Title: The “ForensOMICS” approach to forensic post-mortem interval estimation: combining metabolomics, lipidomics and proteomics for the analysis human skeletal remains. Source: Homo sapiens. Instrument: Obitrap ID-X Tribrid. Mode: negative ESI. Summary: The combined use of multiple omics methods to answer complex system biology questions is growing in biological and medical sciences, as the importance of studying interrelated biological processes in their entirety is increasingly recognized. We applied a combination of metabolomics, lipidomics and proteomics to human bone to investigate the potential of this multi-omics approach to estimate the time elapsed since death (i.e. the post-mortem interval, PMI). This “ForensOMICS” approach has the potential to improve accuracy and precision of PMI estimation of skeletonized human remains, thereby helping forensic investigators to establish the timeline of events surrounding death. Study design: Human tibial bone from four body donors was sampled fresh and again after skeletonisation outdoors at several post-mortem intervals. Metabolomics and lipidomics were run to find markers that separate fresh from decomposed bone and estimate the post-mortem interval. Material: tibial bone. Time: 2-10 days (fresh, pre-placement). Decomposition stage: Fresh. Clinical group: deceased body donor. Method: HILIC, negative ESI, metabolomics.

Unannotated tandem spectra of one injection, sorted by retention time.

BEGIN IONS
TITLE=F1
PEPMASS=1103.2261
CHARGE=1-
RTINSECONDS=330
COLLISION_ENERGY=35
108.8954 62
112.9806 63
122.1309 63
167.9236 100
196.9656 85
249.3088 84
263.0304 93
309.2990 95
END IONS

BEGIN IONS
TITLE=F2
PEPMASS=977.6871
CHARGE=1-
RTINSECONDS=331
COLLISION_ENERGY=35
116.1503 64
219.0705 90
219.1927 88
241.1195 83
242.7676 81
251.2213 86
267.3328 82
398.2941 85
559.7092 88
629.7252 100
END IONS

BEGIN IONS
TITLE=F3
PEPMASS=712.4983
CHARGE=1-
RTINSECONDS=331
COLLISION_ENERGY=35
105.9037 86
146.9239 100
298.9769 95
520.0913 83
END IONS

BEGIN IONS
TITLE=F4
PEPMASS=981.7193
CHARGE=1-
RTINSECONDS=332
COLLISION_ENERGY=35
103.0474 45
170.0477 62
233.0323 93
346.9974 77
351.9898 87
400.8107 70
604.8275 90
654.5324 100
919.4354 88
931.7612 77
END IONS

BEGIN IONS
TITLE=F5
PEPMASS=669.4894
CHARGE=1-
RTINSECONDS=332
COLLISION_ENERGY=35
143.8922 88
257.7631 97
300.1346 100
406.7615 90
END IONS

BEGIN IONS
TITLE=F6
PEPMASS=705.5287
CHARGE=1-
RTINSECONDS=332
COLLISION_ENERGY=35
125.0972 100
129.0275 20
146.0007 18
150.8443 18
187.0977 30
188.1690 19
215.0611 17
379.1309 20
397.6840 19
523.3627 36
538.8419 19
605.5506 18
613.7898 23
705.5339 65
END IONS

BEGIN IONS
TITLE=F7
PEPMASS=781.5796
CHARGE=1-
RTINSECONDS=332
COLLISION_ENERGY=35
94.1254 3
119.9156 4
168.0419 8
177.8687 5
205.9704 7
253.2161 17
255.2316 21
384.3314 7
456.2231 7
519.3871 8
534.6217 6
673.7171 8
721.5468 19
781.5802 100
END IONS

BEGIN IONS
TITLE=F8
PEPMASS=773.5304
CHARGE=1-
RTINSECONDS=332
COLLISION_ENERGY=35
100.0542 4
100.9330 15
108.0151 4
115.9202 5
135.9465 5
158.9750 11
160.9203 8
162.8662 6
189.8600 8
196.0173 6
226.0242 7
281.2471 100
297.2443 9
462.2826 9
463.2877 14
475.9877 8
511.9598 7
595.3835 22
679.3257 8
727.4820 18
773.5317 94
END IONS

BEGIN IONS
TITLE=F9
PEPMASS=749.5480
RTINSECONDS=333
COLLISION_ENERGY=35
104.8717 7
113.8592 8
129.9697 9
134.8275 10
168.0424 30
338.9482 14
364.7493 14
681.2259 16
689.5223 100
749.5542 69
END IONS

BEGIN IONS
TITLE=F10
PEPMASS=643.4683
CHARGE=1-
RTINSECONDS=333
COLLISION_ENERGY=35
173.1117 49
193.1091 49
218.9315 51
306.7448 53
465.2732 72
507.3179 77
597.3648 100
END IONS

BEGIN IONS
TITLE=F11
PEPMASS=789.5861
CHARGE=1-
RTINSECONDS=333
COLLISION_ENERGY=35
87.0442 30
89.9396 22
122.0940 36
162.1392 49
197.1174 100
198.1205 48
236.0714 54
253.2160 75
281.2461 66
562.8578 50
754.4863 56
END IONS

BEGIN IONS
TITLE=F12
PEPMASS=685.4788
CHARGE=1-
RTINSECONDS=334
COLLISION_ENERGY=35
80.0786 30
98.8967 28
100.0576 24
108.9650 30
112.9851 56
126.8842 27
128.0111 28
220.7460 32
250.1327 28
350.7256 25
492.4663 27
507.3179 100
570.6302 28
END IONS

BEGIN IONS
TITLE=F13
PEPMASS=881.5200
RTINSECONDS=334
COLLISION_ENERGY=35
102.8989 49
261.2382 100
337.6726 86
422.0126 86
461.9368 96
463.1823 88
561.2421 85
568.3754 89
END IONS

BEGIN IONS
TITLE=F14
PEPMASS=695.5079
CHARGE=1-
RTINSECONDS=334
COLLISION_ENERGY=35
113.9349 16
167.0343 18
169.8404 19
172.0727 19
208.1669 19
213.8035 22
252.1162 21
281.2469 100
293.2104 63
365.0755 19
386.1188 22
391.0998 19
END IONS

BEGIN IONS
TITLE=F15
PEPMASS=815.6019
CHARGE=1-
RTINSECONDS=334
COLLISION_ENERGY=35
111.8400 1
114.0003 1
130.8302 1
151.1118 2
161.0961 6
168.1444 2
179.1066 19
181.1216 2
197.1171 21
209.9252 2
209.9385 2
235.2059 3
241.1068 4
252.9453 2
253.2158 20
254.3192 2
274.2713 2
281.2470 28
288.1558 2
300.2196 2
324.8604 2
416.9839 2
443.3506 3
551.3571 8
579.3864 6
620.0248 2
783.8679 2
815.6014 100
END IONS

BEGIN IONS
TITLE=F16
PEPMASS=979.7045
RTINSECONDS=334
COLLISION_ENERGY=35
123.9605 50
125.8437 58
150.8435 54
255.2305 76
265.2645 70
441.2904 77
504.1388 82
780.4364 100
END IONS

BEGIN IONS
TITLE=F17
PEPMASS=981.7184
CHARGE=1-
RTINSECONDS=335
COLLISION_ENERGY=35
103.9890 35
115.0179 36
186.0967 57
253.2161 100
491.8259 71
510.9857 71
END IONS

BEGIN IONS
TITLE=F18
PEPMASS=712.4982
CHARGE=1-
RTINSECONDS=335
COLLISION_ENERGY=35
97.9365 91
125.1090 95
308.3660 100
468.8085 86
556.3740 98
613.8292 96
END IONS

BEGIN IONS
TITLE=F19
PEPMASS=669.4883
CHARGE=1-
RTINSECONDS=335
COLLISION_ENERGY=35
88.9797 85
161.1468 100
212.0237 89
343.9903 96
END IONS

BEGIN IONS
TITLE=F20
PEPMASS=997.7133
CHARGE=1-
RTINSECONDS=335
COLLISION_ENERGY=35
99.0211 39
103.1080 45
113.1185 52
255.2316 100
270.8599 72
284.8831 68
381.4484 94
383.3629 82
779.0697 89
END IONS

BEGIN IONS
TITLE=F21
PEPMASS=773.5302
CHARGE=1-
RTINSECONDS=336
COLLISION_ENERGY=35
100.9329 18
115.1166 10
115.9200 18
115.9540 9
151.0055 12
158.9744 32
166.8193 13
207.1397 14
225.8200 15
253.2154 15
281.2472 100
373.8605 16
398.4540 18
456.9475 17
462.2826 24
463.2857 24
486.4304 17
595.3838 79
668.1840 16
682.3676 16
727.4806 50
773.5306 100
END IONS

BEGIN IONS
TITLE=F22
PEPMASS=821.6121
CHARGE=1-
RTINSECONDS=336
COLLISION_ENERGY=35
114.9234 4
115.1093 4
116.9249 4
125.0965 5
128.8780 5
158.9316 5
162.8313 5
186.9291 5
190.1948 6
213.1887 6
255.2317 11
285.9442 7
290.6844 7
332.6653 7
371.1104 6
494.7928 9
753.5453 14
821.6117 100
END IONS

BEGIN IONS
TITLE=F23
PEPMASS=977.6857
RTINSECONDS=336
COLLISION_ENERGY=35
99.1022 50
104.9790 51
121.0177 59
144.9371 70
186.0434 87
192.9595 84
286.0222 80
354.3118 88
370.6613 82
714.5914 82
779.6526 91
844.2059 89
957.0662 100
END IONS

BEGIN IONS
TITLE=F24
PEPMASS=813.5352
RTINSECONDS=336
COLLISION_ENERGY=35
112.9849 100
155.1452 61
222.1044 56
527.1732 81
672.9370 66
704.1149 62
END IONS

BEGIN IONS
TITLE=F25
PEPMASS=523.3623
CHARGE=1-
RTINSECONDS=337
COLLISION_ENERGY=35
112.9849 86
147.0474 84
186.1864 92
293.9370 100
320.0922 96
453.4684 90
493.4688 97
END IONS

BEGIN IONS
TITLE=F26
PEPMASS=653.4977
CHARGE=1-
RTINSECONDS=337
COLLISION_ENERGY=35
89.8933 81
90.8947 95
117.9397 79
167.9462 83
178.1623 78
242.9041 95
265.8814 95
316.8226 94
417.2045 82
488.6951 98
505.0367 94
639.6869 100
END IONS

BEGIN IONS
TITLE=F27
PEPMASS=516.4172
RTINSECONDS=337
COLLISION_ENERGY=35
104.0550 83
126.1089 86
172.0754 82
240.8999 89
280.8129 81
324.3715 91
338.1170 78
343.1284 78
418.2175 92
479.3056 100
END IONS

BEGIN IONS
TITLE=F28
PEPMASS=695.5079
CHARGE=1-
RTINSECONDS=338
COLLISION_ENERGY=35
92.9962 34
115.8659 32
157.9214 37
179.9076 34
281.2466 100
315.6727 34
325.3499 37
328.2211 33
354.6981 35
402.8143 39
438.7832 36
503.0593 37
519.6895 38
END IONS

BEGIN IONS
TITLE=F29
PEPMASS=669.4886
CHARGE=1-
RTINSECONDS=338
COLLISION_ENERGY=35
104.0293 86
106.0074 78
170.1131 92
255.2310 100
306.9407 88
410.1349 86
466.5391 84
476.7346 91
606.3538 87
637.6861 92
648.0544 87
END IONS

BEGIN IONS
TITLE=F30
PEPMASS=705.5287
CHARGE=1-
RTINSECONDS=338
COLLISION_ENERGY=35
88.9204 7
97.0660 7
125.0974 100
187.0977 35
197.1541 12
225.1863 29
243.1239 20
253.2177 37
261.1343 15
281.2499 18
352.2046 8
441.2846 7
466.3372 7
469.3195 32
497.3500 38
705.5336 49
END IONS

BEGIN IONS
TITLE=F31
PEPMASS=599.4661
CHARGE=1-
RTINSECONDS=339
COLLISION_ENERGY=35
113.8468 7
150.0264 6
152.8569 6
352.9946 6
463.2721 30
534.6895 7
553.3232 12
599.4667 100
END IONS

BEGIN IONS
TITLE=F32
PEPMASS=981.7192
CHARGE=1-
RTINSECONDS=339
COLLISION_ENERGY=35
101.9071 52
103.1149 49
103.9025 51
238.8997 83
249.9066 96
289.2125 88
299.2146 87
367.3411 100
675.8154 93
END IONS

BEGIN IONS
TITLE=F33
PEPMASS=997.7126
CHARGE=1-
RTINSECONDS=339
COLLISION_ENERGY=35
99.0512 35
103.9149 37
108.0921 40
136.1312 48
159.8923 58
253.2160 100
266.8683 85
277.7939 73
294.2254 66
307.7530 91
771.2603 73
869.9225 84
END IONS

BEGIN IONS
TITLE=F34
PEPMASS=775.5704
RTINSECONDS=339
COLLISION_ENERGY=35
94.0307 3
96.0119 3
102.8482 5
128.9941 4
165.0910 10
179.8919 5
183.1018 17
227.0919 10
227.1045 7
227.2007 8
253.2160 17
255.2316 12
279.2310 9
280.2343 6
281.2471 11
293.9156 7
349.8389 7
485.2993 7
556.5590 7
636.6965 8
643.5757 7
715.5101 21
775.5703 100
END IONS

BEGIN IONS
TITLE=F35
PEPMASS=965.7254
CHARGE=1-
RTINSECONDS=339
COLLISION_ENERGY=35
99.8522 51
124.0465 70
137.9123 82
343.0014 99
429.7013 97
538.7278 91
606.7547 100
642.5966 92
END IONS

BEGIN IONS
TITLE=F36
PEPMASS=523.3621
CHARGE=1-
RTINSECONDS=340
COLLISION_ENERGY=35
107.0672 88
125.1166 82
235.2217 85
334.8266 86
419.0006 100
END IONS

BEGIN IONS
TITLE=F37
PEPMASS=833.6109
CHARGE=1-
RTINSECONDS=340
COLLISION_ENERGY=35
98.9355 5
109.0306 6
229.9857 9
253.2164 23
273.9489 9
281.2475 39
291.8603 9
467.4767 10
488.4178 8
519.3768 10
669.1587 9
833.6119 100
END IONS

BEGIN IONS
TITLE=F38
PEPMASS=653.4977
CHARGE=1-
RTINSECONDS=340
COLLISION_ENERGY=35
89.9393 69
96.0641 74
121.9303 67
179.0571 79
180.8163 75
276.7717 73
299.7172 100
341.2608 75
471.0957 82
551.4909 69
591.6671 87
END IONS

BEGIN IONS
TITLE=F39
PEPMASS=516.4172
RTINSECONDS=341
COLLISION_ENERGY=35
81.1114 93
83.9642 90
117.8540 98
205.1684 82
301.8154 82
345.6727 83
348.9946 86
378.2097 100
497.2745 98
END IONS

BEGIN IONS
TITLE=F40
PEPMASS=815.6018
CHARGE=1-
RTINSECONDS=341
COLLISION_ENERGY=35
112.9658 2
113.9454 2
123.9868 2
151.1116 4
159.1827 2
161.0961 3
179.1065 16
184.1382 2
197.1170 19
201.1901 2
241.1061 4
253.2158 19
255.2318 6
279.2314 4
281.2469 17
314.2744 2
316.8527 2
517.7438 2
551.3573 7
579.3890 7
592.9262 3
737.6263 2
815.6010 100
END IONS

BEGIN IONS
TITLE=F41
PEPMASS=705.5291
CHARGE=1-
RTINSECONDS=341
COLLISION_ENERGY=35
125.0973 100
158.9753 21
164.1538 12
187.0978 41
197.1546 20
225.1860 30
243.1234 21
253.2174 30
261.1348 14
279.2325 16
281.2487 15
303.7670 13
359.1545 16
441.2849 19
443.3031 25
469.3179 25
497.3485 28
517.8449 17
705.5332 83
END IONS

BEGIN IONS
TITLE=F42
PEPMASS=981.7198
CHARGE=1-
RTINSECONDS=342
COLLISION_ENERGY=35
99.0422 42
129.0983 68
142.9089 66
142.9428 71
175.0832 77
184.1740 82
192.9019 75
284.0077 94
292.7509 87
307.7279 80
383.4355 90
470.9352 96
632.6189 98
955.0827 100
END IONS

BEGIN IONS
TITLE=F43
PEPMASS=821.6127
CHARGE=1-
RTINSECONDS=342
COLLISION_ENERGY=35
110.0106 3
147.9340 5
230.8638 6
253.2152 11
255.2318 7
279.2307 9
281.2466 10
599.8830 7
606.6970 7
627.9300 7
687.4651 7
731.2068 7
821.6113 100
END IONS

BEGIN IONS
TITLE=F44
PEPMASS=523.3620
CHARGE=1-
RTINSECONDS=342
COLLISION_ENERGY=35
112.9850 71
198.9063 75
220.0839 67
313.1114 72
391.2341 100
464.6902 91
510.6058 78
END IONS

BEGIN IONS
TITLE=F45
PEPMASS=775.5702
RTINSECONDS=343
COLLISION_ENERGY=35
100.8623 4
105.0876 5
132.0148 6
143.8189 5
158.0497 5
169.1600 8
183.1018 14
248.2803 6
253.2160 20
255.2311 17
352.1357 7
371.3827 7
530.2741 7
537.3422 8
648.6308 7
702.2576 8
715.5104 13
729.2112 7
775.5696 100
END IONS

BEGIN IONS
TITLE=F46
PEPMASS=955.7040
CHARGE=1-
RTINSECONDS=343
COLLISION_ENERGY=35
104.1256 46
114.9452 60
175.8635 71
182.8077 68
217.7703 78
255.2313 94
299.8051 93
303.0186 89
363.9050 86
716.7594 91
763.9992 93
853.9286 100
END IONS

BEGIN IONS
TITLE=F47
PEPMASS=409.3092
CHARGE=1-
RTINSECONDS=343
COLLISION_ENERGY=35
97.0530 6
136.9313 6
195.8220 6
391.2312 8
409.3097 100
END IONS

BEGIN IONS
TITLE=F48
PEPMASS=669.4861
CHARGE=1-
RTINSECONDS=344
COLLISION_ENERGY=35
152.0456 82
252.9864 89
364.1063 100
377.1887 100
493.5644 77
END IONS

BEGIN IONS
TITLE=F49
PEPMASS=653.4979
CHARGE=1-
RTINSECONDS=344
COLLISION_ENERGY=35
114.1410 85
125.0388 83
273.7705 94
280.0213 100
302.0093 90
339.3087 95
350.4199 91
368.7086 85
END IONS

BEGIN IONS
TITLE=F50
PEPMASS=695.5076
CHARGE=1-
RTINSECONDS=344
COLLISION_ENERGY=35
86.1186 72
111.9876 69
151.1935 83
177.0206 75
193.1519 75
194.0114 69
281.2475 100
309.2076 78
437.1051 72
END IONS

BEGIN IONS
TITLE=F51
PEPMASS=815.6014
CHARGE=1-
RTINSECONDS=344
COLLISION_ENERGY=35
107.1229 2
127.0433 2
151.1118 3
157.1258 2
161.0963 7
179.1066 11
179.8850 2
197.1171 25
237.2194 4
241.1065 3
253.2157 8
255.2315 18
279.2314 18
281.2469 6
326.2032 3
417.3360 3
433.1371 3
553.3718 6
577.3717 4
617.2385 3
633.0944 3
815.6017 100
END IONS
